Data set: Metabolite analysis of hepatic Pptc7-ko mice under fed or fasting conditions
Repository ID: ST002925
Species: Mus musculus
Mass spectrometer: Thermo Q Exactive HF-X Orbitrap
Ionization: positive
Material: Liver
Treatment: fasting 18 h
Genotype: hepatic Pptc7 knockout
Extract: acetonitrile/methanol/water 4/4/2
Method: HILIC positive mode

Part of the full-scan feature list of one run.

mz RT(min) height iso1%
136.0616 0.07 1.4e7 -
114.0663 0.07 7.3e6 -
104.9926 0.25 4.9e6 -
105.0426 0.29 2.6e7 -
124.0869 0.29 5.4e6 -
685.4343 0.32 4.4e6 45
708.5102 0.42 4.7e6 -
663.4526 0.44 3.6e7 47
872.7674 0.44 6.8e6 56
874.7823 0.44 5.2e6 48
670.4665 0.45 2.2e7 43
653.4400 0.45 1.8e7 42
698.4976 0.45 8.7e6 43
337.2729 0.45 4.5e6 -
637.3043 0.46 2.6e7 37
531.2734 0.46 1.9e7 -
654.3308 0.46 1.1e7 -
144.9819 0.46 4.7e6 -
297.1954 0.47 4.3e7 19
216.1413 0.47 3.0e7 11
232.1184 0.47 2.8e7 11
383.3122 0.47 8.9e6 -
451.1939 0.47 7.9e6 -
361.3303 0.47 6.0e6 -
248.1132 0.47 5.8e6 -
392.2533 0.48 1.1e7 -
435.2165 0.48 1.0e7 36
410.2192 0.48 5.9e6 -
321.1704 0.48 5.3e6 -
308.1746 0.48 4.4e6 -
376.2588 0.49 6.5e9 24
393.2850 0.49 2.2e9 24
773.4919 0.49 2.9e8 49
768.5367 0.49 2.5e8 47
751.5101 0.49 2.1e8 48
421.3162 0.49 6.7e7 27
239.1173 0.49 3.0e7 23
407.3007 0.49 2.7e7 19
434.3112 0.49 2.0e7 24
376.7328 0.49 1.2e7 -
427.3382 0.49 8.6e6 -
489.3172 0.49 8.0e6 -
292.2014 0.49 7.9e6 -
375.7790 0.49 6.6e6 -
449.3473 0.49 5.9e6 -
323.0875 0.49 5.3e6 -
291.1926 0.49 5.0e6 -
463.3268 0.49 4.9e6 25
393.7913 0.49 4.8e6 -
398.2403 0.49 8.5e8 24
414.2143 0.49 2.4e8 -
338.3408 0.49 1.5e8 23
789.4652 0.49 3.1e7 52
485.2892 0.49 1.0e7 -
283.0563 0.49 6.7e6 -
502.3152 0.49 4.9e6 -
256.2629 0.50 9.4e7 16
352.3203 0.50 4.8e7 25
336.3251 0.50 3.0e7 22
284.2941 0.50 2.3e7 -
291.2160 0.50 1.4e7 -
413.3222 0.50 1.0e7 22
350.3049 0.50 7.5e6 -
378.0520 0.50 6.6e6 -
335.2935 0.50 6.5e6 -
374.4783 0.50 6.3e6 -
308.2785 0.50 6.2e6 -
368.3147 0.50 6.1e6 -
391.3410 0.50 5.3e6 -
408.3669 0.50 5.0e6 -
334.3101 0.50 4.8e6 -
242.1534 0.51 4.4e8 18
385.2910 0.51 9.6e6 -
313.1980 0.51 9.5e6 -
380.3357 0.51 8.2e6 -
297.2892 0.51 7.0e6 -
363.3097 0.51 6.6e6 -
298.2735 0.51 5.1e6 -
531.2730 0.52 1.0e8 36
452.3936 0.52 1.5e7 23
457.3484 0.52 9.2e6 -
236.1177 0.52 7.2e6 -
617.4049 0.52 6.6e6 54
438.3780 0.52 6.1e6 -
335.2781 0.52 5.3e6 -
357.2600 0.52 4.4e6 -
415.2106 0.53 2.5e9 27
432.2370 0.53 6.9e8 26
119.0855 0.53 4.7e8 10
437.1923 0.53 2.4e8 26
135.0802 0.53 1.3e8 10
453.1663 0.53 1.3e8 25
281.1377 0.53 1.2e8 17
846.4405 0.53 9.6e7 50
212.0194 0.53 9.1e7 9
91.0546 0.53 4.6e7 8
424.3621 0.53 3.5e7 -
107.0857 0.53 3.2e7 8
429.3175 0.53 3.0e7 24
397.2000 0.53 2.6e7 -
556.3044 0.53 2.5e7 41
851.3959 0.53 1.9e7 50
118.0652 0.53 1.8e7 11
295.1170 0.53 1.8e7 14
132.0806 0.53 1.7e7 -
133.0645 0.53 1.5e7 -
407.3358 0.53 1.4e7 -
812.4440 0.53 1.3e7 45
176.1066 0.53 1.2e7 -
117.0699 0.53 7.5e6 -
352.3059 0.53 7.2e6 18
263.1272 0.53 6.9e6 -
104.0623 0.53 6.9e6 -
106.0653 0.53 6.4e6 -
446.2521 0.53 6.3e6 -
144.0805 0.53 5.8e6 -
115.0543 0.53 5.6e6 -
129.0544 0.53 5.0e6 -
417.2889 0.53 4.9e6 -
252.1378 0.53 4.9e6 -
413.1482 0.53 4.9e6 -
103.0544 0.53 4.8e6 -
270.2422 0.53 4.7e6 -
867.3694 0.53 4.5e6 69
147.0649 0.53 4.4e6 -
387.1793 0.54 3.9e7 20
130.0650 0.54 2.7e7 -
105.0701 0.54 1.6e7 -
460.2682 0.54 1.3e7 21
459.2365 0.54 1.3e7 -
496.4199 0.54 1.2e7 34
404.2058 0.54 1.2e7 36
258.2058 0.54 9.5e6 -
473.2629 0.54 6.7e6 -
501.3750 0.54 5.8e6 -
482.4037 0.54 5.6e6 -
345.2198 0.54 4.4e6 -
207.1587 0.54 1.2e8 11
224.1852 0.54 4.9e7 -
468.3886 0.54 4.3e7 29
229.1406 0.54 3.3e7 -
473.3439 0.54 1.9e7 29
151.0963 0.54 1.5e7 -
130.0861 0.54 5.1e6 -
228.1954 0.55 6.1e7 13
387.1923 0.55 2.4e7 -
251.1848 0.55 2.3e7 -
138.0911 0.55 1.2e7 -
512.4150 0.56 3.7e7 30
216.1954 0.57 5.0e7 12
337.2729 0.57 2.5e7 -
413.2525 0.57 2.0e7 -
385.2729 0.57 1.7e7 32
395.2419 0.57 1.6e7 -
506.2741 0.57 1.5e7 29
339.2887 0.57 1.5e7 -
198.1849 0.57 1.5e7 -
437.3730 0.57 1.4e7 -
489.2472 0.57 1.2e7 32
600.4668 0.57 1.0e7 30
240.1953 0.57 9.6e6 -
214.1797 0.57 9.5e6 12
311.2686 0.57 8.6e6 -
429.2475 0.57 7.6e6 -
584.4722 0.57 5.7e6 -
181.1584 0.57 5.2e6 -
431.2056 0.57 5.0e6 -
226.1797 0.58 2.5e7 -
244.1903 0.58 1.7e7 -
464.2824 0.58 1.6e7 31
496.2700 0.58 1.6e7 -
212.1641 0.58 1.3e7 -
114.0915 0.58 1.3e7 -
272.2578 0.58 1.1e7 19
246.1518 0.58 1.1e7 13
361.2730 0.58 5.3e6 -
331.2042 0.59 1.0e8 17
480.2769 0.59 3.3e7 28
462.2662 0.59 2.3e7 30
533.3246 0.59 2.0e7 27
498.2876 0.59 1.4e7 28
792.5511 0.59 9.0e6 53
514.2824 0.59 5.3e6 -
299.1482 0.59 5.2e6 18
531.3086 0.59 4.9e6 -
623.5022 0.59 4.4e6 45
516.2982 0.60 7.8e6 35
317.1886 0.60 6.1e6 19
239.1484 0.60 4.8e6 10
538.2801 0.60 9.4e6 27
473.2638 0.60 5.0e6 -
304.2992 0.61 4.7e6 25
261.1303 0.62 5.1e6 13
304.2840 0.62 4.6e6 21
437.1925 0.63 4.0e7 28
321.1301 0.63 2.5e7 17
353.1860 0.64 8.1e6 18
742.5357 0.64 5.4e6 44
104.9925 0.65 7.6e6 -
764.5210 0.66 3.7e7 46
790.5361 0.66 1.4e7 48
768.5522 0.66 1.2e7 46
740.5210 0.66 1.1e7 46
786.5030 0.66 9.9e6 44
773.4920 0.66 6.8e6 47
716.5209 0.66 6.3e6 40
421.3163 0.66 6.1e6 25
762.5045 0.66 5.0e6 49
146.0186 0.66 4.8e6 -
398.2406 0.66 4.0e7 22
537.2587 0.66 2.4e7 32
460.2684 0.66 1.5e7 27
298.0962 0.66 1.1e7 11
785.5001 0.76 1.1e7 -
685.4343 0.79 5.3e6 -
245.1855 0.82 1.1e7 14
254.1721 0.85 4.8e6 16
316.2112 0.85 2.6e7 15
217.1042 0.85 2.0e7 7
195.1224 0.85 9.7e6 7
173.0781 0.87 5.1e6 8
261.1303 0.88 1.2e7 12
239.1484 0.88 9.8e6 9
203.0886 0.88 9.7e6 9
123.0554 0.89 1.2e9 7
164.0816 0.89 2.0e7 8
124.0524 0.89 9.4e6 8
80.0500 0.89 5.9e6 8
119.0605 0.89 5.2e6 11
365.1563 0.92 9.1e6 16
860.5726 0.94 2.2e7 -
79.0217 0.95 5.0e6 -
198.1275 0.96 1.0e9 16
321.1302 0.96 9.3e7 17
132.0807 0.96 3.4e7 9
573.3790 0.96 2.7e7 42
181.1008 0.96 2.1e7 15
619.2715 0.96 1.5e7 34
612.3309 0.96 1.5e7 44
337.1040 0.96 9.9e6 17
91.0546 0.97 1.3e8 8
106.0653 0.97 2.0e7 9
861.5759 0.97 1.4e7 31
135.0803 0.97 6.2e6 10
299.1483 0.97 5.8e6 15
226.1797 1.01 8.3e6 16
244.1903 1.01 5.4e6 15
298.0963 1.08 3.2e7 11
153.0656 1.08 1.8e7 8
156.1381 1.11 7.0e6 10
124.0869 1.16 5.4e6 8
250.0931 1.19 5.9e7 10
203.0887 1.19 2.7e7 8
144.9820 1.28 5.2e6 -
316.3204 1.43 2.9e7 20
288.2892 1.49 7.8e7 18
111.0555 1.50 5.9e6 7
464.2823 1.53 5.8e6 31
243.1825 1.66 7.8e6 28
485.3577 1.66 4.6e6 28
124.0869 1.87 5.3e6 -
134.0811 1.91 2.1e7 5
192.1592 1.92 1.4e8 10
174.1486 1.92 9.2e6 -
476.2998 1.99 1.4e7 30
147.0761 1.99 4.5e6 7
136.0616 2.04 8.4e7 5
798.5063 2.07 7.3e6 51
243.1825 2.10 5.4e7 29
485.3576 2.10 1.1e7 29
233.0991 2.16 5.3e6 -
476.2998 2.23 1.4e7 30
330.3358 2.23 6.0e6 20
102.0665 2.37 2.0e7 -
302.3046 2.38 2.0e7 20
685.4342 2.38 5.2e6 -
288.2889 2.48 2.7e7 18
268.1035 2.49 3.0e8 11
930.5484 2.49 8.3e6 57
274.2733 2.55 1.1e8 17
318.2996 2.67 1.2e7 21
246.2423 2.81 2.8e7 16
330.3358 2.84 6.4e6 23
316.3203 2.90 1.2e7 21
302.3047 2.97 2.8e7 20
288.2890 3.07 4.4e7 18
274.2735 3.15 2.3e8 18
212.1178 3.15 3.1e7 14
192.1591 3.19 2.5e7 10
178.0720 3.19 6.0e6 -
159.0275 3.22 3.2e7 5
137.0457 3.23 2.4e8 6
200.0539 3.23 5.8e6 9
175.0014 3.24 5.5e6 7
318.2996 3.36 2.0e7 20
246.2424 3.40 8.0e7 16
776.5110 3.54 6.6e6 56
290.2683 3.54 6.5e6 16
114.0664 3.56 8.1e7 5
218.2111 3.75 4.6e7 13
130.1589 3.80 4.7e6 9
212.1180 3.95 5.8e8 14
874.5628 3.96 1.4e7 59
213.1153 3.96 6.9e6 14
230.2474 4.26 5.9e6 15
130.1590 4.65 1.0e8 9
331.2042 4.72 1.5e7 17
230.2474 5.35 2.8e7 16
288.2526 5.35 4.7e6 17
210.1332 5.44 6.5e6 9
202.2161 5.66 6.9e6 13
218.2110 5.82 8.2e6 14
112.0507 5.90 7.6e6 5
124.0869 5.95 4.8e6 -
289.2479 6.04 5.7e6 -
346.3307 6.30 8.4e6 -
202.1798 6.40 1.4e8 12
790.5360 6.51 2.2e7 -
792.5511 6.55 1.5e7 47
791.5394 6.55 1.0e7 -
764.5209 6.60 6.9e7 45
318.2995 6.60 6.7e7 19
768.5518 6.60 3.4e7 49
663.4524 6.60 2.9e7 46
786.5026 6.60 9.0e6 -
218.1382 6.60 6.8e6 -
623.5020 6.60 6.4e6 42
762.5042 6.69 6.9e6 45
787.5058 6.69 4.4e6 -
740.5210 6.70 3.0e7 47
743.5400 6.78 9.8e6 -
742.5364 6.80 2.1e7 -
290.2683 6.81 1.7e7 17
744.5517 6.82 1.3e7 43
304.2991 6.82 5.3e6 25
105.0426 6.86 2.2e7 -
716.5210 6.89 2.5e7 45
104.9925 6.89 6.4e6 3
738.5042 6.89 5.6e6 -
432.2735 6.89 5.3e6 28
138.1275 6.91 8.0e6 11
146.0186 6.94 4.5e6 -
302.1955 6.94 1.3e7 -
291.0692 6.96 7.2e6 10
285.2166 6.96 6.8e6 16
262.2370 6.98 5.0e6 18
137.0455 6.99 3.3e7 5
269.0874 6.99 7.4e6 10
204.0871 7.00 4.9e6 12
627.5331 7.02 1.9e7 46
856.5793 7.02 7.2e6 45
854.5652 7.02 5.6e6 51
834.5979 7.03 9.8e7 48
832.5825 7.03 7.5e7 53
828.5492 7.03 2.9e7 -
830.5651 7.03 1.8e7 50
820.5820 7.04 6.6e6 41
806.5673 7.06 5.0e8 50
810.5981 7.06 1.5e8 51
829.5523 7.06 1.5e7 -
782.5675 7.07 4.6e8 47
804.5504 7.07 4.0e7 53
796.5818 7.07 7.4e6 41
105.0425 7.09 7.6e6 -
784.5806 7.11 1.5e8 -
785.5856 7.14 6.7e7 -
184.0729 7.14 8.0e6 8
754.5367 7.14 5.9e6 47
758.5678 7.15 1.0e9 47
786.5981 7.15 1.6e8 46
756.5522 7.15 1.0e8 47
780.5503 7.15 6.6e7 51
772.5824 7.15 1.0e7 47
778.5350 7.15 7.3e6 -
770.5673 7.15 4.4e6 42
744.5526 7.17 7.0e6 48
732.5524 7.18 3.6e7 42
734.5675 7.18 3.2e7 40
730.5368 7.18 1.1e7 51
796.5232 7.18 8.3e6 -
137.0456 7.19 5.1e7 5
269.0874 7.19 1.2e7 12
291.0693 7.21 1.0e7 11
105.0425 7.22 7.9e6 -
190.1256 7.22 6.5e6 11
247.1661 7.24 6.7e6 12
102.0916 7.24 4.5e6 5
118.1227 7.24 9.9e6 7
150.1122 7.25 5.7e6 6
663.4524 7.26 8.4e6 47
86.0968 7.27 6.7e6 5
750.5209 7.27 5.7e6 50
448.3408 7.28 7.9e6 -
88.0761 7.29 3.0e7 4
129.1021 7.29 4.4e6 8
426.3567 7.31 6.5e7 28
104.9925 7.31 4.5e6 -
854.5652 7.33 8.7e6 51
834.5978 7.34 1.1e8 50
832.5825 7.34 9.7e7 55
